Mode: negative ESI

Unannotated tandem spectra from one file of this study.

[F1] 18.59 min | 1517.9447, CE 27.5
| m/z | rel. int. |
|---|---|
| 152.9954 | 22 |
| 279.2329 | 100 |
| 1517.9246 | 30 |

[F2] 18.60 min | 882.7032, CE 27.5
| m/z | rel. int. |
|---|---|
| 89.0245 | 88 |
| 98.3330 | 100 |

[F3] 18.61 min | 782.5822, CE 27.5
| m/z | rel. int. |
|---|---|
| 115.9208 | 100 |
| 116.9210 | 58 |
| 158.9753 | 53 |

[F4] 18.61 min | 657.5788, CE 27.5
| m/z | rel. int. |
|---|---|
| 98.3360 | 41 |
| 112.9855 | 100 |
| 248.9603 | 44 |

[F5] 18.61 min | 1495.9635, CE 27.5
| m/z | rel. int. |
|---|---|
| 152.9957 | 36 |
| 279.2327 | 100 |
| 280.2363 | 6 |
| 415.2252 | 10 |
| 695.4624 | 6 |
| 743.4631 | 4 |

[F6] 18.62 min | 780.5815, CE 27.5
| m/z | rel. int. |
|---|---|
| 98.3347 | 7 |
| 115.9207 | 100 |
| 158.9754 | 47 |

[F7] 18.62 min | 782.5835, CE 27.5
| m/z | rel. int. |
|---|---|
| 115.9207 | 100 |
| 116.9210 | 42 |
| 117.9188 | 23 |
| 158.9755 | 30 |
| 159.9765 | 19 |
| 281.2487 | 20 |

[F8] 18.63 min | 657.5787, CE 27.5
| m/z | rel. int. |
|---|---|
| 98.3341 | 33 |
| 112.9857 | 100 |
| 248.9599 | 46 |

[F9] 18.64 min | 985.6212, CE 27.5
| m/z | rel. int. |
|---|---|
| 102.9568 | 41 |
| 104.9539 | 100 |

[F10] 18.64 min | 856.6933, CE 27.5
| m/z | rel. int. |
|---|---|
| 78.9590 | 100 |
| 168.0431 | 56 |
| 305.2477 | 5 |
| 797.6587 | 10 |

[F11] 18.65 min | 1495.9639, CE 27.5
| m/z | rel. int. |
|---|---|
| 152.9958 | 35 |
| 279.2328 | 100 |
| 280.2360 | 5 |
| 415.2245 | 12 |
| 433.2374 | 7 |
| 743.4644 | 6 |

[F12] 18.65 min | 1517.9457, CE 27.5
| m/z | rel. int. |
|---|---|
| 152.9957 | 18 |
| 279.2328 | 100 |

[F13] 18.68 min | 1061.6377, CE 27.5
| m/z | rel. int. |
|---|---|
| 112.9857 | 100 |
| 180.9730 | 10 |
| 248.9601 | 9 |

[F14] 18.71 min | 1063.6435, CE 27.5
| m/z | rel. int. |
|---|---|
| 98.3376 | 9 |
| 112.9857 | 100 |
| 180.9725 | 11 |

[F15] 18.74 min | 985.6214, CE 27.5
| m/z | rel. int. |
|---|---|
| 98.3371 | 52 |
| 102.9568 | 54 |
| 104.9538 | 100 |
| 112.9856 | 32 |

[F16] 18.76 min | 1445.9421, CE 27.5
| m/z | rel. int. |
|---|---|
| 152.9958 | 44 |
| 253.2168 | 25 |
| 277.2177 | 17 |
| 279.2328 | 100 |
| 415.2268 | 15 |
| 1445.9301 | 19 |

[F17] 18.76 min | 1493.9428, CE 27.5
| m/z | rel. int. |
|---|---|
| 152.9954 | 24 |
| 279.2323 | 100 |

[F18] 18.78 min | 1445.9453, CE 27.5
| m/z | rel. int. |
|---|---|
| 152.9958 | 43 |
| 253.2175 | 15 |
| 277.2167 | 23 |
| 279.2326 | 100 |
| 280.2368 | 14 |
| 1445.9391 | 12 |

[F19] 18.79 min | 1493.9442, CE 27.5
| m/z | rel. int. |
|---|---|
| 152.9955 | 23 |
| 279.2329 | 100 |
| 1493.9265 | 29 |

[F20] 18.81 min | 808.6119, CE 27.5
| m/z | rel. int. |
|---|---|
| 115.9207 | 100 |
| 158.9753 | 54 |

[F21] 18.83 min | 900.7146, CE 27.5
| m/z | rel. int. |
|---|---|
| 89.0244 | 71 |
| 98.3360 | 10 |
| 112.9856 | 100 |

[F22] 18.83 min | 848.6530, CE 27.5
| m/z | rel. int. |
|---|---|
| 61.9882 | 100 |
| 98.3377 | 30 |

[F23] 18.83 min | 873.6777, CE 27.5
| m/z | rel. int. |
|---|---|
| 61.9883 | 100 |

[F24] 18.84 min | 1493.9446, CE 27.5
| m/z | rel. int. |
|---|---|
| 152.9956 | 40 |
| 279.2325 | 100 |
| 1493.9502 | 50 |

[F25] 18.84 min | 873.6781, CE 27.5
| m/z | rel. int. |
|---|---|
| 61.9883 | 100 |

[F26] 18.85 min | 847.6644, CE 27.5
| m/z | rel. int. |
|---|---|
| 61.9881 | 25 |
| 78.9590 | 100 |
| 98.3364 | 29 |
| 168.0432 | 42 |

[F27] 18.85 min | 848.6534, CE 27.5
| m/z | rel. int. |
|---|---|
| 61.9883 | 100 |
| 78.9591 | 31 |
| 98.3355 | 23 |

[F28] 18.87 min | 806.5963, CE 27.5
| m/z | rel. int. |
|---|---|
| 115.9207 | 100 |
| 158.9754 | 47 |
| 255.2327 | 7 |

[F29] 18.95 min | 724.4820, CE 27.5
| m/z | rel. int. |
|---|---|
| 61.9883 | 45 |
| 112.9855 | 7 |
| 152.9959 | 10 |
| 279.2328 | 100 |
| 280.2362 | 41 |
| 415.2255 | 10 |

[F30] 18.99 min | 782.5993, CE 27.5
| m/z | rel. int. |
|---|---|
| 98.3370 | 24 |
| 115.9208 | 100 |
| 158.9751 | 53 |
